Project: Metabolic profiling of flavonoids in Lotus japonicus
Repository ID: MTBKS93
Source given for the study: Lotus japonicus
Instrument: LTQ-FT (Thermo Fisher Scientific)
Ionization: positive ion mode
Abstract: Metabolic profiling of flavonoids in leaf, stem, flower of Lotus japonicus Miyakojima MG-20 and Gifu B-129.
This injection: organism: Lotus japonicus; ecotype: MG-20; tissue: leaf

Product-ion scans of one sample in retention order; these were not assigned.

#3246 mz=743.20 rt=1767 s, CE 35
448.89 [100]  303.00 [75]  610.74 [40]  465.02 [3]  597.02 [2]  449.83 [2]  602.71 [2]  705.48 [2]  597.72 [1]  609.98 [1]  608.68 [1]  580.10 [1]  303.80 [1]

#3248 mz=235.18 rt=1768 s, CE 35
85.90 [100]  86.91 [6]  213.92 [2]  194.94 [1]

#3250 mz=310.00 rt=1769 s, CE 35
281.92 [100]  245.96 [73]  267.82 [68]  243.91 [29]  203.86 [20]  245.00 [19]  246.97 [17]  201.90 [14]  280.93 [12]  208.97 [10]  282.87 [10]  176.91 [10]  266.85 [9]  174.94 [7]  208.03 [6]  268.79 [6]  209.87 [5]  202.87 [5]  210.91 [5]  268.99 [4]  279.94 [4]  210.09 [4]  252.91 [4]  175.91 [4]  202.66 [3]  239.93 [3]  204.82 [3]  224.92 [3]  291.01 [3]  247.86 [3]  215.96 [3]  179.73 [2]  295.40 [2]  179.98 [2]  224.74 [2]  269.67 [2]

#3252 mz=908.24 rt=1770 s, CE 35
762.06 [100]  476.10 [53]  763.02 [36]  477.03 [12]  764.04 [9]  851.11 [8]  705.06 [5]  852.04 [4]  838.45 [3]  705.35 [2]  478.01 [2]  706.04 [2]  764.50 [2]  419.05 [2]  838.81 [2]  839.31 [2]  401.08 [2]  837.87 [1]  314.11 [1]  833.23 [1]  400.86 [1]  779.07 [1]  347.06 [1]  853.17 [1]

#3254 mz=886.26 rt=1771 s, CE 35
453.78 [100]  829.39 [78]  829.73 [49]  830.30 [30]  273.88 [26]  867.85 [23]  291.89 [22]  866.42 [19]  432.95 [19]  869.00 [18]  870.59 [17]  872.76 [16]  837.80 [16]  868.11 [15]  739.94 [15]  836.39 [14]  867.27 [14]  869.78 [13]  594.74 [13]  291.51 [12]  739.19 [12]  714.68 [12]  742.79 [12]  825.79 [12]  837.18 [11]  866.21 [11]  632.48 [11]  796.78 [11]  825.12 [11]  868.37 [11]  595.01 [10]  864.96 [10]  838.58 [10]  549.59 [10]  844.21 [10]  760.70 [10]

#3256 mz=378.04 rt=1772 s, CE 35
309.91 [100]  308.92 [15]  310.88 [11]  307.91 [5]

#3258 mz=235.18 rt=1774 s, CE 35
85.91 [100]  86.99 [5]  213.91 [2]  214.40 [1]  194.86 [1]

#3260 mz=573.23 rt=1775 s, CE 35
556.05 [100]  393.89 [74]  375.88 [52]  261.90 [19]  556.98 [17]  557.22 [17]  244.06 [11]  376.86 [8]  395.10 [8]  542.28 [7]  394.83 [7]  542.10 [6]  561.06 [6]  542.77 [6]  561.50 [5]  534.13 [4]  393.11 [4]  562.22 [3]  217.09 [3]  534.55 [3]  501.39 [3]  216.91 [3]  439.95 [3]  534.37 [2]  511.33 [2]  528.45 [2]  199.01 [2]  554.96 [2]  407.87 [2]  506.76 [2]  538.08 [2]  459.28 [2]  226.02 [2]  262.69 [2]  412.99 [2]  510.21 [2]

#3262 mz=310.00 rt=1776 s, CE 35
281.87 [100]  245.96 [80]  267.89 [70]  244.00 [34]  203.89 [24]  244.99 [21]  246.96 [18]  280.90 [13]  201.86 [12]  282.92 [11]  209.01 [11]  266.87 [8]  176.91 [8]  208.03 [7]  211.00 [7]  268.86 [6]  174.89 [6]  210.05 [5]  202.86 [5]  265.91 [3]  204.92 [3]  179.85 [3]  239.93 [3]  224.90 [3]  217.77 [3]  291.01 [2]  175.85 [2]  252.90 [2]  218.00 [2]  266.56 [2]  216.06 [2]  211.95 [2]  247.81 [1]  277.09 [1]  279.89 [1]  289.39 [1]

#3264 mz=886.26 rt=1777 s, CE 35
453.86 [100]  273.84 [34]  291.92 [26]  432.98 [20]  287.07 [17]  594.87 [14]  829.35 [6]  829.14 [6]  594.56 [5]  739.89 [4]  829.84 [3]  563.90 [3]  563.55 [2]  793.00 [2]  397.09 [2]  435.77 [2]  256.00 [2]  361.06 [2]  666.31 [2]  379.12 [2]  805.32 [2]  822.46 [2]  848.75 [2]  838.78 [2]  834.19 [2]  739.49 [2]  838.21 [2]  711.55 [2]  867.92 [2]  577.96 [2]  738.59 [2]  837.52 [1]  599.87 [1]  866.95 [1]  864.36 [1]  837.25 [1]

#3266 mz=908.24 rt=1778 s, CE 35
762.16 [100]  476.12 [36]  763.11 [34]  764.13 [12]  477.09 [8]  851.13 [6]  850.92 [5]  705.04 [3]  852.09 [3]  401.10 [2]  706.31 [1]  706.07 [1]  419.02 [1]

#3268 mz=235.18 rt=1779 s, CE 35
85.86 [100]  86.99 [4]  86.74 [3]  194.87 [1]

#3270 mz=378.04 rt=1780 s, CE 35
309.87 [100]  308.86 [13]  310.86 [10]  243.00 [8]  307.85 [4]  359.01 [1]  359.17 [1]  244.01 [1]

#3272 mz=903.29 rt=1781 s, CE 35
472.19 [100]  829.22 [64]  833.06 [53]  753.27 [49]  891.23 [45]  833.76 [42]  813.69 [40]  859.59 [38]  858.22 [37]  830.13 [36]  883.64 [35]  553.85 [35]  861.27 [35]  880.27 [34]  872.26 [32]  809.01 [31]  453.96 [30]  680.42 [30]  863.87 [29]  872.11 [29]  741.13 [28]  709.76 [27]  844.73 [27]  705.82 [26]  874.15 [25]  883.18 [25]  514.67 [25]  663.76 [24]  428.96 [23]  639.49 [23]  528.91 [22]  814.82 [22]  869.18 [22]  699.23 [22]  610.67 [21]  879.24 [20]

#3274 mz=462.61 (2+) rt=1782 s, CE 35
389.58 [100]  389.95 [37]  390.51 [9]  442.96 [2]  287.03 [2]  443.21 [2]  300.88 [1]  442.75 [1]

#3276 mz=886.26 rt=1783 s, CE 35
453.91 [100]  291.87 [27]  273.79 [23]  432.95 [22]  287.05 [16]  594.85 [13]  594.41 [5]  435.92 [4]  739.91 [3]  360.96 [3]  829.73 [3]  829.91 [3]  360.70 [2]  256.27 [2]  475.01 [2]  668.48 [2]  599.94 [2]  868.68 [2]  829.22 [2]  453.13 [2]  435.60 [2]  255.81 [2]  596.24 [1]  449.03 [1]  256.13 [1]  866.88 [1]  605.22 [1]  576.27 [1]  472.91 [1]  545.68 [1]  855.73 [1]  401.76 [1]  346.24 [1]  417.84 [1]  359.64 [1]  843.43 [1]

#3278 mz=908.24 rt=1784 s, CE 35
762.09 [100]  476.08 [37]  763.06 [35]  477.04 [9]  764.04 [8]  851.01 [5]  705.06 [3]  763.64 [3]  401.00 [2]  851.96 [2]  478.05 [2]  779.16 [2]  833.12 [1]  706.05 [1]  852.28 [1]

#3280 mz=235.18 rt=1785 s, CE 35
85.96 [100]  87.00 [6]  194.91 [2]  215.94 [1]  213.95 [1]  178.89 [1]

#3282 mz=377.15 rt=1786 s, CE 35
243.02 [100]  307.87 [59]  309.91 [55]  244.05 [17]  359.10 [17]  308.91 [9]  360.04 [4]  334.12 [1]  171.82 [1]  200.08 [1]

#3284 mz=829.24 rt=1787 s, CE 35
287.01 [100]  432.94 [84]  583.27 [3]  682.96 [3]  449.10 [2]  553.48 [2]  594.86 [2]  811.20 [1]  812.45 [1]  812.65 [1]  553.13 [1]  448.82 [1]

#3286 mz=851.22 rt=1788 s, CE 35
705.05 [100]  706.10 [33]  419.04 [29]  707.10 [8]  420.01 [4]  789.31 [1]

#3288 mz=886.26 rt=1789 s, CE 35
453.78 [100]  432.81 [38]  291.86 [36]  286.96 [25]  433.03 [24]  273.88 [24]  829.25 [23]  453.19 [19]  434.05 [18]  451.01 [16]  450.70 [14]  594.77 [14]  867.97 [12]  451.97 [11]  869.55 [11]  815.58 [11]  838.30 [10]  748.64 [10]  837.96 [10]  452.17 [10]  843.58 [10]  595.01 [9]  839.79 [9]  599.76 [8]  610.51 [8]  725.00 [8]  869.11 [8]  829.81 [8]  870.46 [8]  777.58 [8]  450.50 [8]  435.99 [8]  829.64 [8]  769.66 [8]  850.18 [8]  720.79 [7]

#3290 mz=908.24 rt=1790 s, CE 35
762.06 [100]  476.04 [40]  763.03 [34]  764.02 [8]  851.01 [8]  851.17 [7]  477.00 [6]  705.08 [5]  763.64 [3]  706.08 [2]  893.15 [2]  419.19 [2]  401.03 [2]  853.07 [2]  851.95 [2]  852.24 [2]  478.15 [1]  833.16 [1]  888.66 [1]  756.58 [1]  594.21 [1]  850.55 [1]  889.21 [1]  458.16 [1]  761.12 [1]

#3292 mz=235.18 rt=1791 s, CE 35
85.94 [100]  86.87 [4]  194.94 [1]

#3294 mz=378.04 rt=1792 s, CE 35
243.01 [100]  309.87 [89]  359.09 [15]  308.81 [12]  244.04 [12]  310.89 [11]  307.81 [4]  359.95 [3]  245.03 [1]  360.35 [1]

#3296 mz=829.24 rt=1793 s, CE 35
432.96 [100]  287.04 [95]  683.00 [2]  782.95 [2]  583.27 [2]  449.00 [1]  396.98 [1]  811.13 [1]  594.95 [1]

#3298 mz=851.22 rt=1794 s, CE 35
705.13 [100]  706.10 [37]  419.05 [33]  707.10 [9]  420.07 [4]  401.08 [1]  837.85 [1]  421.10 [1]  704.30 [1]

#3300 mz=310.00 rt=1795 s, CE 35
281.88 [100]  267.82 [72]  245.95 [67]  243.91 [29]  244.93 [27]  203.95 [26]  201.87 [18]  246.93 [17]  282.92 [15]  208.95 [14]  280.91 [11]  266.75 [9]  289.50 [9]  268.81 [8]  207.96 [7]  176.87 [7]  174.94 [6]  239.97 [5]  210.91 [5]  202.86 [5]  146.94 [4]  209.87 [4]  179.90 [4]  210.08 [4]  217.98 [3]  166.78 [3]  224.82 [2]  279.86 [2]  247.99 [2]  175.81 [2]  252.87 [2]  241.96 [2]  208.27 [2]  279.15 [2]  283.85 [2]  265.70 [2]

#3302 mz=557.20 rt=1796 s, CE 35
540.04 [100]  377.81 [50]  261.87 [18]  541.03 [16]  244.00 [12]  520.75 [8]  471.53 [8]  462.19 [7]  378.77 [6]  462.42 [6]  471.78 [6]  341.04 [5]  521.12 [4]  543.55 [3]  471.13 [3]  359.81 [3]  538.08 [3]  548.66 [3]  323.20 [3]  531.04 [3]  244.99 [3]  521.97 [2]  531.24 [2]  262.65 [2]  546.67 [2]  484.71 [2]  511.03 [2]  262.89 [2]  509.82 [2]  509.12 [2]  520.32 [2]  310.95 [2]  521.70 [2]  470.77 [2]  160.00 [2]  323.01 [2]

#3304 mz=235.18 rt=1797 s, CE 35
85.94 [100]  86.93 [5]
